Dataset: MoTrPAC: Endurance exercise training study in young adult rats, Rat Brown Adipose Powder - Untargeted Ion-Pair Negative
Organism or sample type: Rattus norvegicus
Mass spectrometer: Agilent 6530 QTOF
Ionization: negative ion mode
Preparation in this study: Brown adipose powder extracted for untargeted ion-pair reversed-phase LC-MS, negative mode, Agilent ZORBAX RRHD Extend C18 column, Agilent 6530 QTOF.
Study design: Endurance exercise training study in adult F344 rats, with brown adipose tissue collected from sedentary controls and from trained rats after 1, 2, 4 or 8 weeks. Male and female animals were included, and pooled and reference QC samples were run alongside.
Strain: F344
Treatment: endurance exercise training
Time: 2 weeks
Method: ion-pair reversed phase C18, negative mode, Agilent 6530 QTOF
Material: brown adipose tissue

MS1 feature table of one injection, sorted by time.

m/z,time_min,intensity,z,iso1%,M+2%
522.970,2.61,2.7e3,-,-,-
572.841,2.61,2.5e3,-,-,-
612.907,2.61,2.1e3,-,-,-
512.934,2.61,2.1e3,-,-,-
374.993,2.62,1.0e4,-,-,-
498.982,2.62,5.9e3,1,24,-
232.869,2.62,5.0e3,-,-,-
562.986,2.62,4.7e3,-,-,-
580.985,2.62,4.2e3,-,-,-
734.920,2.62,3.4e3,-,-,-
658.941,2.62,3.3e3,-,-,-
720.971,2.62,2.9e3,-,-,-
410.939,2.62,2.8e3,-,-,-
1038.929,2.62,2.5e3,-,-,-
680.961,2.62,2.4e3,-,-,-
756.940,2.62,2.1e3,-,-,-
796.963,2.62,2.1e3,-,-,-
236.972,2.64,8.4e3,-,-,-
638.973,2.64,5.5e3,-,-,-
416.978,2.64,5.4e3,-,-,-
598.958,2.64,4.5e3,-,-,-
510.935,2.64,4.5e3,-,-,-
532.923,2.64,4.0e3,-,-,-
378.904,2.64,3.9e3,-,-,-
640.967,2.64,3.7e3,-,-,-
396.876,2.64,3.4e3,-,-,-
511.951,2.64,3.3e3,-,-,-
492.946,2.64,3.2e3,-,-,-
550.889,2.64,3.1e3,-,-,-
554.874,2.64,3.0e3,-,-,-
368.923,2.64,3.0e3,-,-,-
674.941,2.64,2.8e3,1,50,-
518.951,2.64,2.8e3,-,-,-
662.987,2.64,2.6e3,-,-,-
634.887,2.64,2.3e3,-,-,-
173.014,2.64,2.3e3,-,-,-
600.957,2.64,2.2e3,-,-,-
223.020,2.64,2.2e3,-,-,-
456.995,2.66,7.5e3,-,-,-
434.950,2.66,5.8e3,-,-,-
656.953,2.66,3.8e3,-,-,-
429.950,2.66,2.8e3,-,-,-
594.937,2.66,2.3e3,-,-,-
692.915,2.66,2.2e3,-,-,-
480.985,2.67,1.0e4,-,-,-
516.955,2.67,6.5e3,-,-,-
592.937,2.67,3.3e3,-,-,-
611.919,2.67,2.1e3,-,-,-
482.983,2.69,4.8e3,-,-,-
314.872,2.69,3.1e3,-,-,-
454.891,2.69,2.4e3,-,-,-
452.924,2.69,2.2e3,-,-,-
390.861,2.69,2.2e3,-,-,-
610.907,2.71,2.4e3,-,-,-
472.866,2.71,2.2e3,-,-,-
432.954,2.71,2.1e3,-,-,-
552.886,2.72,3.1e3,1,30,-
352.947,2.74,2.4e3,-,-,-
438.971,2.76,2.2e3,-,-,-
370.921,2.79,2.2e3,-,-,-
210.922,2.81,2.3e3,-,-,-
450.923,2.81,2.3e3,-,-,-
562.979,2.81,2.1e3,-,-,-
514.956,2.82,2.3e3,-,-,-
562.986,2.96,2.1e3,-,-,-
287.050,2.97,4.3e3,-,-,-
327.005,2.97,4.1e3,-,-,-
369.053,2.97,2.9e3,-,-,-
129.061,2.99,8.6e3,1,16,-
305.023,3.01,5.7e3,-,-,-
409.007,3.01,2.4e3,-,-,-
211.064,3.01,2.2e3,-,-,-
358.945,3.07,2.7e3,-,-,-
387.118,3.09,5.4e3,-,-,-
276.942,3.11,3.7e3,-,-,-
370.918,3.12,2.6e3,-,-,-
458.922,3.17,2.2e3,-,-,-
296.096,3.19,2.6e3,-,-,-
217.854,3.21,3.7e3,-,-,-
534.917,3.21,2.9e3,-,-,-
450.923,3.22,2.2e3,-,-,-
352.947,3.24,2.9e3,-,-,-
412.934,3.24,2.4e3,-,-,-
576.936,3.26,2.6e3,1,40,-
390.860,3.27,2.6e3,-,-,-
440.966,3.29,3.4e3,-,-,-
552.883,3.29,2.4e3,-,-,-
536.912,3.31,2.1e3,-,-,-
452.919,3.34,2.4e3,-,-,-
618.916,3.34,2.1e3,-,-,-
436.949,3.36,2.6e3,-,-,-
550.885,3.36,2.6e3,-,-,-
435.964,3.36,2.6e3,-,-,-
472.866,3.37,2.5e3,-,-,-
176.988,3.37,2.4e3,-,-,-
447.921,3.41,2.6e3,-,-,-
340.995,3.47,5.2e3,-,-,-
422.998,3.51,5.5e3,-,-,-
158.939,3.52,9.0e3,-,-,-
429.949,3.54,2.9e3,-,-,-
347.946,3.57,2.8e3,-,-,-
522.967,3.59,2.2e3,-,-,-
510.932,3.61,2.2e3,-,-,-
267.935,3.62,3.6e3,-,-,-
425.063,3.62,3.3e3,-,-,-
334.977,3.62,3.2e3,-,-,-
534.923,3.62,3.1e3,1,33,-
511.951,3.62,3.1e3,-,-,-
492.950,3.62,2.4e3,-,-,-
267.074,3.64,7.4e3,1,16,-
349.076,3.64,3.4e3,-,-,-
529.923,3.64,3.2e3,-,-,-
443.035,3.64,2.6e3,-,-,-
249.979,3.65,4.7e3,-,-,-
118.927,3.65,2.8e3,-,-,-
365.919,3.67,3.7e3,-,-,-
414.126,3.70,3.4e3,-,-,-
522.063,3.70,3.3e3,-,-,-
725.033,3.70,2.4e3,-,-,-
349.019,3.72,9.4e3,-,-,-
371.001,3.72,4.4e3,-,-,-
351.017,3.72,3.3e3,-,-,-
516.047,3.72,2.8e3,-,-,-
359.045,3.72,2.6e3,-,-,-
347.016,3.72,2.6e3,1,26,-
337.063,3.74,5.7e3,1,33,-
215.961,3.74,4.5e3,1,22,-
132.924,3.74,3.8e3,-,-,-
320.097,3.74,3.3e3,-,-,-
115.921,3.74,3.3e3,-,-,-
500.082,3.74,2.7e3,-,-,-
678.063,3.74,2.1e3,1,33,-
515.046,3.75,4.6e3,-,-,-
201.981,3.75,3.6e3,-,-,-
346.011,3.77,6.6e3,-,-,-
540.035,3.77,3.0e3,-,-,-
718.018,3.77,2.2e3,-,-,-
722.028,3.77,2.1e3,-,-,-
102.056,3.77,2.1e3,-,-,-
353.028,3.79,5.0e3,-,-,-
168.028,3.79,4.5e3,-,-,-
537.027,3.79,3.0e3,-,-,-
538.030,3.79,2.3e3,-,-,-
285.965,3.79,2.1e3,-,-,-
244.014,3.80,2.4e3,-,-,-
117.929,3.84,3.1e3,-,-,-
267.073,3.85,7.2e3,-,-,-
134.895,3.87,2.5e3,-,-,-
326.018,3.87,2.2e3,-,-,-
440.969,3.89,2.4e3,-,-,-
216.854,3.90,5.6e3,-,-,-
573.967,3.90,2.3e3,-,-,-
367.914,3.92,2.6e3,-,-,-
316.979,3.94,6.2e3,-,-,-
558.961,3.94,2.3e3,-,-,-
422.997,3.95,4.2e3,-,-,-
368.924,3.95,2.5e3,-,-,-
318.976,3.95,2.4e3,-,-,-
482.985,3.95,2.3e3,-,-,-
612.910,3.95,2.1e3,-,-,-
516.955,3.97,4.6e3,1,41,-
340.994,3.97,4.3e3,-,-,-
412.934,3.97,2.5e3,-,-,-
436.952,3.97,2.1e3,-,-,-
381.009,3.99,6.2e3,-,-,-
334.977,3.99,2.7e3,-,-,-
296.900,3.99,2.5e3,-,-,-
480.985,4.00,5.0e3,-,-,-
576.938,4.00,3.1e3,-,-,-
611.925,4.00,2.5e3,-,-,-
552.887,4.00,2.2e3,-,-,-
236.972,4.02,6.5e3,-,-,-
416.979,4.02,4.4e3,-,-,-
482.981,4.02,2.5e3,-,-,-
532.923,4.02,2.1e3,-,-,-
398.982,4.05,6.3e3,-,-,-
556.970,4.05,4.7e3,-,-,-
534.923,4.05,2.6e3,-,-,-
494.936,4.05,2.4e3,-,-,-
305.023,4.05,2.3e3,-,-,-
518.954,4.07,2.4e3,-,-,-
232.869,4.09,3.8e3,-,-,-
955.971,4.10,5.9e3,-,-,-
244.014,4.10,2.1e3,-,-,-
982.993,4.12,5.4e3,-,-,-
463.012,4.12,3.8e3,-,-,-
476.964,4.12,3.0e3,-,-,-
251.975,4.12,2.5e3,-,-,-
558.966,4.12,2.4e3,-,-,-
574.949,4.14,3.5e3,1,38,-
435.966,4.14,3.5e3,-,-,-
314.873,4.14,2.2e3,-,-,-
605.912,4.14,2.2e3,-,-,-
532.918,4.14,2.1e3,-,-,-
498.983,4.15,4.7e3,-,-,-
529.924,4.15,4.6e3,-,-,-
598.958,4.15,2.9e3,-,-,-
59.015,4.15,2.8e3,-,-,-
492.948,4.15,2.6e3,-,-,-
518.951,4.15,2.2e3,-,-,-
299.006,4.17,8.3e3,-,-,-
392.965,4.17,5.5e3,-,-,-
511.952,4.17,4.4e3,-,-,-
434.951,4.17,4.0e3,-,-,-
505.000,4.17,2.8e3,-,-,-
656.951,4.17,2.6e3,-,-,-
580.985,4.17,2.4e3,-,-,-
611.921,4.17,2.4e3,-,-,-
538.997,4.19,2.7e3,-,-,-
429.950,4.20,4.9e3,-,-,-
456.996,4.20,3.8e3,-,-,-
638.972,4.20,2.5e3,-,-,-
593.952,4.20,2.3e3,-,-,-
510.935,4.20,2.1e3,-,-,-
616.926,4.20,2.1e3,-,-,-
141.017,4.22,8.4e3,-,-,-
474.968,4.22,6.2e3,-,-,-
374.992,4.22,5.7e3,-,-,-
558.956,4.22,2.5e3,-,-,-
390.860,4.22,2.5e3,-,-,-
353.962,4.22,2.4e3,-,-,-
592.939,4.22,2.2e3,-,-,-
587.938,4.22,2.1e3,-,-,-
400.980,4.24,3.1e3,-,-,-
455.995,4.24,2.6e3,-,-,-
431.943,4.24,2.1e3,-,-,-
394.961,4.25,3.4e3,-,-,-
159.940,4.25,2.7e3,-,-,-
531.920,4.25,2.7e3,-,-,-
229.998,4.29,4.1e3,-,-,-
386.987,4.29,2.4e3,-,-,-
303.015,4.30,5.4e3,-,-,-
200.973,4.30,2.8e3,-,-,-
247.973,4.30,2.8e3,-,-,-
291.064,4.30,2.3e3,-,-,-
103.921,4.30,2.2e3,-,-,-
132.030,4.32,9.3e3,-,-,-
287.050,4.32,7.4e3,-,-,-
231.957,4.32,6.8e3,-,-,-
317.980,4.32,5.0e3,-,-,-
436.054,4.32,3.9e3,-,-,-
320.988,4.32,2.9e3,-,-,-
244.963,4.32,2.6e3,-,-,-
324.998,4.32,2.5e3,-,-,-
266.947,4.37,6.8e3,-,-,-
282.942,4.37,2.4e3,-,-,-
335.050,4.39,3.2e3,-,-,-
165.005,4.40,9.4e3,-,-,-
197.032,4.42,7.3e3,-,-,-
341.001,4.45,2.7e3,-,-,-
431.942,4.47,2.5e3,-,-,-
422.999,4.49,3.0e3,-,-,-
482.980,4.49,2.2e3,-,-,-
374.992,4.50,6.9e3,-,-,-
365.136,4.50,3.0e3,-,-,-
476.964,4.50,2.6e3,-,-,-
576.939,4.50,2.2e3,-,-,-
511.952,4.52,4.6e3,-,-,-
498.984,4.52,3.8e3,-,-,-
390.859,4.52,2.3e3,-,-,-
505.935,4.52,2.3e3,-,-,-
318.976,4.52,2.2e3,-,-,-
463.011,4.54,3.9e3,-,-,-
574.949,4.54,2.9e3,-,-,-
368.924,4.54,2.6e3,-,-,-
534.923,4.54,2.5e3,-,-,-
532.926,4.54,2.4e3,-,-,-
518.954,4.54,2.2e3,-,-,-
480.985,4.55,4.2e3,-,-,-
605.910,4.55,2.9e3,-,-,-
592.940,4.55,2.6e3,-,-,-
492.944,4.55,2.6e3,-,-,-
299.006,4.57,8.1e3,-,-,-
398.982,4.57,5.6e3,-,-,-
474.968,4.57,5.4e3,-,-,-
232.869,4.57,4.4e3,-,-,-
416.979,4.57,3.3e3,-,-,-
334.977,4.57,3.0e3,-,-,-
394.961,4.57,2.8e3,-,-,-
353.963,4.57,2.5e3,-,-,-
370.923,4.57,2.3e3,-,-,-
525.902,4.57,2.1e3,-,-,-
529.925,4.59,5.4e3,-,-,-
381.009,4.59,5.0e3,-,-,-
434.951,4.59,3.1e3,-,-,-
207.968,4.59,2.4e3,-,-,-
556.971,4.60,3.6e3,-,-,-
516.955,4.60,3.5e3,-,-,-
480.881,4.60,2.5e3,-,-,-
687.910,4.62,2.6e3,-,-,-
538.998,4.62,2.4e3,-,-,-
456.995,4.65,3.5e3,-,-,-
413.094,4.67,2.1e3,-,-,-
527.094,4.69,3.0e3,-,-,-
372.993,4.69,2.9e3,-,-,-
103.921,4.69,2.5e3,-,-,-
518.151,4.69,2.4e3,-,-,-
470.976,4.69,2.4e3,-,-,-
346.055,4.69,2.4e3,-,-,-
322.061,4.70,9.6e3,1,19,-
246.075,4.70,7.6e3,-,-,-
337.026,4.70,7.2e3,1,36,-
404.064,4.70,6.3e3,-,-,-
340.034,4.70,5.8e3,-,-,-
351.133,4.70,5.0e3,-,-,-
442.083,4.70,5.0e3,-,-,-
427.119,4.70,4.2e3,-,-,-
500.003,4.70,3.9e3,-,-,-
498.021,4.70,3.8e3,-,-,-
419.030,4.70,3.8e3,-,-,-
173.962,4.70,3.5e3,-,-,-
331.091,4.70,3.5e3,-,-,-
504.042,4.70,3.3e3,-,-,-
445.092,4.70,3.2e3,-,-,-
509.122,4.70,3.2e3,-,-,-
501.028,4.70,3.0e3,-,-,-
280.013,4.70,2.7e3,-,-,-
342.030,4.70,2.7e3,-,-,-
454.997,4.70,2.7e3,-,-,-
360.162,4.70,2.6e3,-,-,-
480.050,4.70,2.4e3,-,-,-
337.928,4.70,2.4e3,-,-,-
436.149,4.70,2.1e3,-,-,-
583.031,4.70,2.1e3,-,-,-
263.994,4.70,2.1e3,-,-,-
422.037,4.72,5.1e3,-,-,-
173.102,4.72,3.2e3,-,-,-
504.039,4.72,3.2e3,-,-,-
486.066,4.72,3.1e3,-,-,-
394.951,4.72,2.8e3,-,-,-
552.975,4.72,2.4e3,-,-,-
580.025,4.72,2.4e3,-,-,-
476.956,4.72,2.4e3,1,49,-
537.001,4.72,2.1e3,-,-,-
586.042,4.74,2.3e3,-,-,-
554.969,4.74,2.1e3,-,-,-
303.901,4.84,2.1e3,-,-,-
531.920,4.85,3.2e3,-,-,-
611.925,4.85,2.6e3,-,-,-
447.922,4.90,5.5e3,-,-,-
429.949,4.90,5.4e3,-,-,-
476.962,4.92,2.6e3,-,-,-
383.115,4.92,2.6e3,-,-,-
657.947,4.94,2.7e3,-,-,-
569.103,4.97,1.0e4,-,-,-
316.979,4.97,5.4e3,-,-,-
645.089,4.97,4.4e3,-,-,-
410.939,4.97,3.2e3,-,-,-
997.188,4.97,3.1e3,-,-,-
603.042,4.97,2.9e3,-,-,-
574.946,4.97,2.8e3,-,-,-
492.944,4.97,2.4e3,-,-,-
431.943,4.97,2.2e3,-,-,-
975.207,4.99,4.8e3,1,38,-
627.017,4.99,3.1e3,1,34,-
483.891,4.99,2.3e3,-,-,-
651.106,4.99,2.1e3,-,-,-
660.054,5.00,3.1e3,-,-,-
570.106,5.02,2.2e3,-,-,-
365.919,5.04,1.0e4,-,-,-
347.946,5.04,5.7e3,-,-,-
340.995,5.05,3.1e3,-,-,-
455.995,5.10,3.2e3,-,-,-
289.883,5.10,3.0e3,-,-,-
199.851,5.10,2.8e3,-,-,-
586.934,5.14,2.2e3,-,-,-
517.143,5.15,2.8e3,-,-,-
598.957,5.17,2.1e3,-,-,-
447.061,5.19,4.6e3,1,47,-
463.024,5.19,3.2e3,1,46,-
526.006,5.19,2.1e3,-,-,-
525.005,5.20,2.9e3,-,-,-
523.908,5.20,2.1e3,-,-,-
545.024,5.22,2.1e3,-,-,-
573.966,5.23,2.5e3,-,-,-
413.983,5.27,2.3e3,-,-,-
292.992,5.28,2.3e3,-,-,-
544.978,5.30,7.1e3,1,40,21
367.915,5.30,4.0e3,-,-,-
560.993,5.30,3.3e3,-,-,-
484.905,5.30,2.6e3,-,-,-
593.951,5.30,2.6e3,-,-,-
525.901,5.30,2.4e3,-,-,-
558.984,5.30,2.2e3,-,-,-
543.020,5.32,5.3e3,-,-,-
891.113,5.32,4.5e3,-,-,-
579.970,5.32,3.0e3,-,-,-
449.917,5.32,3.0e3,-,-,-
549.038,5.32,2.6e3,-,-,-
557.985,5.33,3.5e3,-,-,-
574.942,5.33,2.8e3,1,51,-
566.961,5.33,2.5e3,-,-,-
267.935,5.35,7.0e3,-,-,-
679.194,5.35,7.0e3,1,31,-
779.120,5.35,2.9e3,-,-,-
480.881,5.35,2.1e3,-,-,-
564.998,5.35,2.1e3,-,-,-
141.017,5.37,9.1e3,-,-,-
189.957,5.37,5.8e3,-,-,-
435.966,5.37,3.6e3,-,-,-
